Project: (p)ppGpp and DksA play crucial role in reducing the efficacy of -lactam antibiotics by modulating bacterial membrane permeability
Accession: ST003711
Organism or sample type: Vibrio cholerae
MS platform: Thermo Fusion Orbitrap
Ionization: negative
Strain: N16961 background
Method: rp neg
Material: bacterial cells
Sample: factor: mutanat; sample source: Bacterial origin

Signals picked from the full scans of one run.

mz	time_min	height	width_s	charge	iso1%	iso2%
372.9022	5.19	2.9e3	21	-	-	-
91.0144	5.21	1.2e4	18	-	-	-
174.8286	5.21	5.3e3	12	-	-	-
199.0976	5.21	4.1e3	14	-	-	-
143.1076	5.21	3.7e3	12	-	-	-
74.0246	5.21	3.5e3	30	-	-	-
257.9549	5.21	3.1e3	19	-	-	-
90.9926	5.24	1.8e4	19	-	-	-
404.0576	5.24	4.4e3	27	-	-	-
73.0293	5.24	3.7e3	30	-	-	-
179.9811	5.24	3.0e3	16	-	-	-
403.5559	5.27	2.9e4	14	-	-	-
185.0435	5.27	1.1e4	14	-	-	-
211.9147	5.27	4.6e3	18	-	-	-
112.0402	5.27	3.9e3	81	-	-	-
220.1469	5.27	3.9e3	23	-	-	-
250.1450	5.27	3.4e3	41	-	-	-
323.9005	5.27	3.2e3	21	-	-	-
159.9862	5.27	3.1e3	50	-	-	-
149.0030	5.27	2.9e3	35	-	-	-
920.3749	5.30	2.8e4	5	-	-	-
430.0117	5.30	1.1e4	14	-	-	-
169.0869	5.30	3.6e3	69	-	-	-
317.9515	5.30	3.4e3	18	-	-	-
281.8541	5.30	3.3e3	25	-	-	-
650.8682	5.30	3.2e3	12	-	-	-
125.0242	5.30	3.0e3	41	-	-	-
139.0399	5.33	4.7e3	12	-	-	-
249.9050	5.33	4.6e3	19	-	-	-
83.0500	5.33	4.5e3	25	-	-	-
330.8994	5.33	3.8e3	28	-	-	-
196.0108	5.36	7.5e3	16	-	-	-
511.8530	5.36	5.6e3	149	-	-	-
150.9987	5.36	5.3e3	39	-	-	-
456.8617	5.36	4.8e3	18	-	-	-
367.0520	5.36	3.8e3	16	-	-	-
90.9526	5.36	3.7e3	101	-	-	-
243.9470	5.36	3.3e3	21	-	-	-
201.1132	5.36	3.1e3	19	-	-	-
253.8268	5.36	2.4e3	12	-	-	-
90.9932	5.39	1.5e4	51	-	-	-
90.9954	5.39	1.1e4	53	-	-	-
91.2348	5.39	6.1e3	23	-	-	-
163.9287	5.39	4.3e3	23	-	-	-
200.0632	5.39	4.2e3	28	-	-	-
151.0399	5.39	4.0e3	30	-	-	-
475.8376	5.39	3.9e3	25	-	-	-
324.9428	5.39	3.8e3	12	-	-	-
161.8497	5.39	3.7e3	39	-	-	-
146.9439	5.39	3.4e3	30	-	-	-
100.9334	5.42	3.3e4	44	-	-	-
147.9700	5.42	4.6e3	39	-	-	-
302.9912	5.42	4.1e3	35	-	-	-
196.9439	5.42	4.1e3	16	-	-	-
233.8612	5.42	4.0e3	18	-	-	-
289.9344	5.42	3.4e3	23	-	-	-
227.1038	5.45	2.6e4	7	-	-	-
91.0144	5.45	1.5e4	11	-	-	-
148.9187	5.45	7.6e3	87	-	-	-
384.0422	5.45	5.7e3	16	-	-	-
229.9373	5.48	5.4e3	172	-	-	-
163.8468	5.48	4.3e3	27	-	-	-
186.9295	5.48	4.0e3	14	-	-	-
352.9121	5.48	3.8e3	21	-	-	-
425.5691	5.48	3.8e3	11	-	-	-
263.9556	5.48	3.6e3	12	-	-	-
146.9876	5.48	3.5e3	34	-	-	-
136.8629	5.51	8.3e3	34	-	-	-
174.8288	5.51	5.0e3	16	-	-	-
145.9416	5.51	4.3e3	16	-	-	-
283.9134	5.51	4.3e3	16	-	-	-
144.9432	5.51	4.1e3	66	-	-	-
438.8739	5.51	4.0e3	12	-	-	-
435.9060	5.51	3.5e3	11	-	-	-
179.0560	5.51	2.8e3	14	-	-	-
727.2161	5.54	1.3e4	7	-	-	-
219.0875	5.54	7.6e3	7	-	-	-
111.0086	5.54	4.0e3	32	-	-	-
269.2124	5.54	3.9e3	32	-	-	-
193.9520	5.54	3.8e3	50	-	-	-
222.9495	5.54	3.6e3	11	-	-	-
140.0352	5.54	3.4e3	30	-	-	-
284.9249	5.54	2.9e3	12	-	-	-
74.0246	5.54	2.9e3	18	-	-	-
558.0549	5.57	1.5e4	9	-	-	-
91.2349	5.57	7.0e3	28	-	-	-
181.9765	5.57	4.0e3	18	-	-	-
199.8869	5.57	3.8e3	34	-	-	-
314.0067	5.57	3.2e3	9	-	-	-
172.0073	5.60	4.7e3	16	-	-	-
134.9878	5.60	4.1e3	18	-	-	-
334.9974	5.60	3.4e3	14	-	-	-
128.0174	5.63	3.2e4	11	-	-	-
134.0471	5.66	3.2e4	110	-	-	-
297.0165	5.66	8.7e3	7	-	-	-
195.0412	5.66	8.3e3	11	-	-	-
547.8566	5.66	4.6e3	57	-	-	-
548.8741	5.66	4.2e3	18	-	-	-
241.8994	5.66	3.4e3	16	-	-	-
360.1778	5.69	2.3e4	7	-	-	-
306.9244	5.69	5.2e3	98	-	-	-
222.9490	5.69	4.1e3	16	-	-	-
143.1076	5.69	3.9e3	27	-	-	-
227.9668	5.69	3.7e3	28	-	-	-
324.9428	5.69	3.3e3	20	-	-	-
158.0458	5.69	3.2e3	18	-	-	-
123.9462	5.69	3.0e3	20	-	-	-
578.8694	5.69	2.9e3	11	-	-	-
146.9439	5.69	2.3e3	11	-	-	-
211.9181	5.72	9.0e3	126	-	-	-
114.9897	5.72	8.0e3	202	-	-	-
393.8939	5.72	4.4e3	34	-	-	-
216.8803	5.72	3.7e3	21	-	-	-
125.0355	5.72	2.8e3	11	-	-	-
365.8880	5.75	5.5e3	50	-	-	-
151.0399	5.75	5.0e3	9	-	-	-
169.0505	5.75	3.9e3	16	-	-	-
385.8738	5.75	3.9e3	20	-	-	-
536.8846	5.75	3.7e3	34	-	-	-
308.0989	5.75	2.8e3	14	-	-	-
188.9419	5.75	2.6e3	18	-	-	-
317.8925	5.78	4.4e3	36	-	-	-
126.9791	5.78	3.9e3	18	-	-	-
182.9547	5.78	2.8e3	14	-	-	-
790.0667	5.81	2.0e4	9	-	-	-
808.0774	5.81	1.4e4	9	-	-	-
177.9570	5.81	1.3e4	243	-	-	-
375.8442	5.81	3.3e3	12	-	-	-
394.5297	5.84	1.4e4	9	-	-	-
177.0404	5.84	4.8e3	69	-	-	-
447.9186	5.84	3.8e3	14	-	-	-
146.9872	5.84	3.4e3	16	-	-	-
352.9124	5.84	3.4e3	25	-	-	-
136.8627	5.87	6.7e3	14	-	-	-
321.9044	5.87	4.5e3	16	-	-	-
224.9089	5.87	4.3e3	14	-	-	-
154.9327	5.90	4.1e3	20	-	-	-
124.0403	5.90	3.4e3	16	-	-	-
269.8379	5.90	3.1e3	11	-	-	-
393.8499	5.90	2.7e3	16	-	-	-
162.8390	5.93	3.1e4	32	-	-	-
209.0667	5.93	8.2e3	230	-	-	-
273.0342	5.93	7.3e3	9	-	-	-
159.1026	5.93	6.0e3	244	-	-	-
598.8541	5.93	4.6e3	46	-	-	-
485.8873	5.93	4.4e3	14	-	-	-
233.8612	5.93	3.8e3	25	-	-	-
528.8435	5.93	2.8e3	23	-	-	-
91.0143	5.95	1.8e4	34	-	-	-
94.9948	5.95	4.3e3	71	-	-	-
189.0768	5.95	3.3e3	19	-	-	-
150.9987	5.95	3.0e3	14	-	-	-
315.8776	5.95	2.9e3	32	-	-	-
232.9446	5.95	2.9e3	11	-	-	-
76.0119	5.95	2.8e3	30	-	-	-
322.8872	5.95	2.8e3	12	-	-	-
192.9934	5.98	7.7e3	197	-	-	-
174.8284	5.98	4.6e3	18	-	-	-
352.9879	5.98	4.0e3	18	-	-	-
511.7924	5.98	3.8e3	32	-	-	-
303.8963	5.98	3.5e3	14	-	-	-
219.8627	5.98	3.3e3	53	-	-	-
130.9575	5.98	2.9e3	20	-	-	-
404.0576	5.98	2.6e3	16	-	-	-
96.9694	6.01	2.7e4	144	-	-	-
259.1301	6.01	2.1e4	9	-	-	-
269.0669	6.01	2.1e4	7	-	-	-
219.9515	6.01	6.8e3	117	-	-	-
135.0311	6.01	5.1e3	62	-	-	-
244.9856	6.01	4.5e3	32	-	-	-
317.9516	6.01	3.8e3	23	-	-	-
592.8366	6.01	2.6e3	30	-	-	-
128.9594	6.04	2.8e4	344	-	-	-
169.8337	6.04	5.0e3	9	-	-	-
334.9974	6.04	4.5e3	53	-	-	-
433.8369	6.04	4.1e3	82	-	-	-
191.0197	6.04	3.9e3	46	-	-	-
289.9344	6.04	3.1e3	9	-	-	-
74.0245	6.04	2.9e3	12	-	-	-
343.8675	6.04	2.9e3	16	-	-	-
139.0763	6.07	2.5e4	18	-	-	-
152.9784	6.07	2.0e4	193	-	-	-
806.1327	6.07	1.4e4	5	-	-	-
114.9896	6.07	6.8e3	21	-	-	-
149.0243	6.07	5.4e3	158	-	-	-
524.8496	6.07	4.6e3	21	-	-	-
133.0140	6.07	4.6e3	12	-	-	-
91.0543	6.07	4.0e3	34	-	-	-
595.8597	6.07	4.0e3	18	-	-	-
187.9344	6.07	4.0e3	41	-	-	-
403.8787	6.07	3.8e3	69	-	-	-
413.8815	6.07	3.8e3	12	-	-	-
223.9629	6.07	3.2e3	51	-	-	-
532.8663	6.07	2.9e3	27	-	-	-
270.9710	6.10	5.3e3	41	-	-	-
272.9805	6.10	5.0e3	37	-	-	-
453.8677	6.10	4.7e3	37	-	-	-
364.8782	6.10	3.9e3	37	-	-	-
111.0086	6.10	3.9e3	25	-	-	-
299.0161	6.10	3.7e3	19	-	-	-
279.8668	6.10	3.7e3	18	-	-	-
321.9043	6.10	3.2e3	12	-	-	-
284.9248	6.10	3.1e3	27	-	-	-
176.9694	6.10	3.0e3	12	-	-	-
366.1648	6.13	3.1e4	7	-	-	-
174.8283	6.13	4.3e3	30	-	-	-
367.9186	6.13	3.8e3	50	-	-	-
617.2241	6.13	3.3e3	23	-	-	-
281.8539	6.13	3.2e3	9	-	-	-
387.8766	6.13	2.9e3	7	-	-	-
197.0432	6.16	1.3e4	7	-	-	-
91.2349	6.16	7.3e3	19	-	-	-
222.9499	6.16	4.5e3	11	-	-	-
143.1076	6.16	4.4e3	37	-	-	-
102.9332	6.16	4.0e3	25	-	-	-
250.1450	6.16	3.2e3	11	-	-	-
267.0099	6.19	5.9e3	27	-	-	-
238.9371	6.19	5.8e3	245	-	-	-
388.8739	6.19	3.9e3	28	-	-	-
164.9474	6.19	3.9e3	23	-	-	-
241.8992	6.19	3.6e3	11	-	-	-
334.8806	6.19	3.4e3	21	-	-	-
292.9869	6.19	3.3e3	18	-	-	-
203.8862	6.19	3.2e3	12	-	-	-
116.0351	6.22	3.0e4	50	-	-	-
343.8938	6.22	8.3e3	177	-	-	-
162.9398	6.22	5.1e3	136	-	-	-
88.9879	6.22	4.2e3	34	-	-	-
127.0763	6.22	4.1e3	11	-	-	-
156.0665	6.22	2.8e3	11	-	-	-
206.9217	6.22	2.7e3	25	-	-	-
598.6626	6.25	1.4e4	7	-	-	-
159.9818	6.25	4.3e3	25	-	-	-
126.9791	6.25	4.2e3	28	-	-	-
140.0352	6.25	3.9e3	41	-	-	-
201.1133	6.25	3.8e3	50	-	-	-
164.0352	6.25	3.3e3	37	-	-	-
357.8729	6.25	2.9e3	30	-	-	-
114.9896	6.28	7.9e3	12	-	-	-
201.0769	6.28	5.8e3	16	-	-	-
352.9122	6.28	5.4e3	44	-	-	-
201.8893	6.28	5.2e3	69	-	-	-
376.9038	6.28	4.9e3	64	-	-	-
507.8760	6.28	4.5e3	163	-	-	-
365.8494	6.28	4.2e3	35	-	-	-
455.8635	6.28	3.9e3	12	-	-	-
377.0055	6.28	3.3e3	18	-	-	-
222.9492	6.28	3.1e3	12	-	-	-
90.9927	6.31	1.6e4	30	-	-	-
90.9955	6.31	1.0e4	32	-	-	-
320.8865	6.31	6.3e3	329	-	-	-
150.9468	6.31	4.9e3	32	-	-	-
163.9287	6.31	4.4e3	62	-	-	-
91.0545	6.31	4.0e3	7	-	-	-
385.8737	6.31	3.7e3	30	-	-	-
234.9119	6.31	3.5e3	12	-	-	-
146.9439	6.31	3.4e3	30	-	-	-
524.8489	6.31	3.1e3	12	-	-	-
172.0979	6.34	6.3e3	23	-	-	-
198.9364	6.34	4.6e3	133	-	-	-
218.9824	6.34	4.3e3	21	-	-	-
485.8873	6.34	3.9e3	27	-	-	-
262.9119	6.34	3.1e3	27	-	-	-
230.9559	6.37	2.2e4	170	-	-	-
616.6875	6.37	1.6e4	5	-	-	-
217.9524	6.37	4.4e3	25	-	-	-
126.8808	6.37	4.1e3	53	-	-	-
169.0505	6.37	3.4e3	16	-	-	-
147.9700	6.40	6.1e3	83	-	-	-
475.8375	6.40	4.1e3	39	-	-	-
198.9226	6.40	3.5e3	27	-	-	-
124.0402	6.40	3.5e3	19	-	-	-
177.0404	6.40	2.8e3	12	-	-	-
673.8752	6.43	4.0e3	18	-	-	-
398.8865	6.43	3.0e3	12	-	-	-
85.0293	6.43	2.6e3	18	-	-	-
162.8390	6.46	3.0e4	30	-	-	-
171.0662	6.46	2.3e4	11	-	-	-
127.0763	6.46	6.8e3	9	-	-	-
127.0015	6.46	4.3e3	71	-	-	-
191.8551	6.46	3.8e3	30	-	-	-
307.8563	6.46	3.6e3	14	-	-	-
606.0750	6.46	3.2e3	16	-	-	-
130.9789	6.46	3.1e3	12	-	-	-
593.8545	6.46	2.8e3	14	-	-	-
187.8736	6.46	2.5e3	14	-	-	-
100.9334	6.49	3.4e4	42	-	-	-
160.8425	6.49	2.2e4	16	-	-	-
832.0772	6.49	1.0e4	7	-	-	-
222.9499	6.49	3.6e3	12	-	-	-
271.8350	6.49	3.2e3	16	-	-	-
139.0399	6.49	2.9e3	14	-	-	-
136.8630	6.52	7.2e3	64	-	-	-
275.9188	6.52	3.0e3	14	-	-	-
544.8623	6.52	2.6e3	14	-	-	-
213.0770	6.52	2.5e3	7	-	-	-
361.8725	6.54	5.4e3	21	-	-	-
456.8616	6.54	4.1e3	64	-	-	-
91.2348	6.54	3.5e3	9	-	-	-
235.9087	6.54	3.4e3	19	-	-	-
393.8500	6.54	3.3e3	18	-	-	-
329.8491	6.54	3.0e3	14	-	-	-
330.8709	6.54	2.9e3	14	-	-	-
413.8815	6.57	3.3e3	21	-	-	-
181.9765	6.57	3.2e3	55	-	-	-
211.9146	6.57	2.9e3	21	-	-	-
523.0851	6.60	2.2e4	5	-	-	-
687.7243	6.60	1.2e4	5	2	72	-
91.0549	6.60	7.0e3	7	-	-	-
153.0192	6.60	5.0e3	7	-	-	-
163.0400	6.63	1.5e4	18	-	-	-
92.0076	6.63	1.2e4	158	-	-	-
492.8991	6.63	3.6e3	12	-	-	-
146.9439	6.63	3.5e3	37	-	-	-
101.9408	6.63	3.3e3	11	-	-	-
449.8557	6.63	3.3e3	18	-	-	-
112.9708	6.63	2.7e3	16	-	-	-
243.9471	6.66	4.8e3	66	-	-	-
237.9304	6.66	4.3e3	30	-	-	-
233.8612	6.66	4.1e3	48	-	-	-
233.0043	6.66	3.9e3	41	-	-	-
185.9111	6.66	3.1e3	12	-	-	-
91.0140	6.69	1.8e4	39	-	-	-
173.1182	6.69	5.1e3	60	-	-	-
250.1450	6.69	4.7e3	27	-	-	-
428.8717	6.69	3.5e3	11	-	-	-
159.9862	6.72	4.2e3	62	-	-	-
141.8679	6.72	4.1e3	27	-	-	-
174.8287	6.72	4.0e3	46	-	-	-
270.9710	6.72	3.9e3	23	-	-	-
185.1183	6.72	3.2e3	12	-	-	-
383.8654	6.72	3.0e3	19	-	-	-
141.0556	6.75	2.3e4	25	-	-	-
243.1715	6.75	1.4e4	7	-	-	-
233.1031	6.75	9.0e3	11	-	-	-
456.8788	6.75	4.5e3	159	-	-	-
272.9122	6.75	4.3e3	89	-	-	-
150.9468	6.75	4.1e3	12	-	-	-
364.8780	6.75	3.9e3	39	-	-	-
617.2257	6.75	3.2e3	71	-	-	-
164.9474	6.75	3.0e3	18	-	-	-
134.0471	6.78	3.0e4	28	-	-	-
140.9860	6.78	1.7e4	229	-	-	-
169.0869	6.78	5.5e3	35	-	-	-
181.0717	6.78	5.3e3	39	-	-	-
143.1076	6.78	4.3e3	25	-	-	-
269.2125	6.78	3.6e3	12	-	-	-
269.0056	6.78	3.5e3	23	-	-	-
303.8962	6.78	3.3e3	9	-	-	-
201.1133	6.78	3.3e3	21	-	-	-
90.9933	6.81	1.6e4	27	-	-	-
330.8993	6.81	4.8e3	42	-	-	-
644.8512	6.81	4.0e3	12	-	-	-
146.9874	6.84	4.6e3	60	-	-	-
248.8872	6.84	4.5e3	154	-	-	-
498.9162	6.84	4.3e3	18	-	-	-
269.8452	6.84	3.5e3	14	-	-	-
172.0977	6.84	3.5e3	12	-	-	-
280.9385	6.87	6.7e3	115	-	-	-
113.0606	6.87	6.6e3	252	-	-	-
213.0769	6.87	5.4e3	21	-	-	-
536.8846	6.87	5.0e3	44	-	-	-
73.0293	6.87	4.1e3	34	-	-	-
203.9368	6.87	4.0e3	12	-	-	-
88.0120	6.87	3.9e3	30	-	-	-
155.0349	6.87	3.7e3	12	-	-	-
92.0097	6.87	2.7e3	16	-	-	-
339.8835	6.87	2.6e3	12	-	-	-
176.9694	6.87	2.5e3	14	-	-	-
157.0505	6.90	1.2e4	292	-	-	-
181.9174	6.90	1.0e4	168	-	-	-
306.9244	6.90	4.0e3	60	-	-	-
218.9824	6.90	3.7e3	27	-	-	-
615.8445	6.90	3.6e3	28	-	-	-
289.9344	6.90	3.4e3	23	-	-	-
114.9896	6.93	7.9e3	19	-	-	-
182.8967	6.93	4.7e3	64	-	-	-
107.9937	6.93	4.1e3	21	-	-	-
385.8737	6.93	4.0e3	16	-	-	-
218.9635	6.93	3.5e3	16	-	-	-
382.5506	6.93	3.1e3	12	-	-	-
201.8892	6.96	4.3e3	76	-	-	-
230.9000	6.96	4.3e3	48	-	-	-
589.8425	6.96	4.2e3	30	-	-	-
177.0403	6.96	3.2e3	12	-	-	-
146.0458	6.96	3.1e3	16	-	-	-
596.6669	6.99	4.9e3	14	-	-	-
299.9311	6.99	3.1e3	14	-	-	-
283.2644	6.99	3.0e3	21	-	-	-
124.0402	7.02	4.2e3	25	-	-	-
172.9413	7.02	4.1e3	19	-	-	-
90.9926	7.05	1.4e4	16	-	-	-
155.0712	7.05	5.6e3	37	-	-	-
151.0399	7.05	5.0e3	44	-	-	-
464.8786	7.05	4.4e3	18	-	-	-
85.0293	7.05	4.3e3	16	-	-	-
90.7735	7.05	3.8e3	11	-	-	-
644.8510	7.05	3.2e3	16	-	-	-
176.9521	7.05	2.9e3	12	-	-	-
281.8542	7.05	2.8e3	16	-	-	-
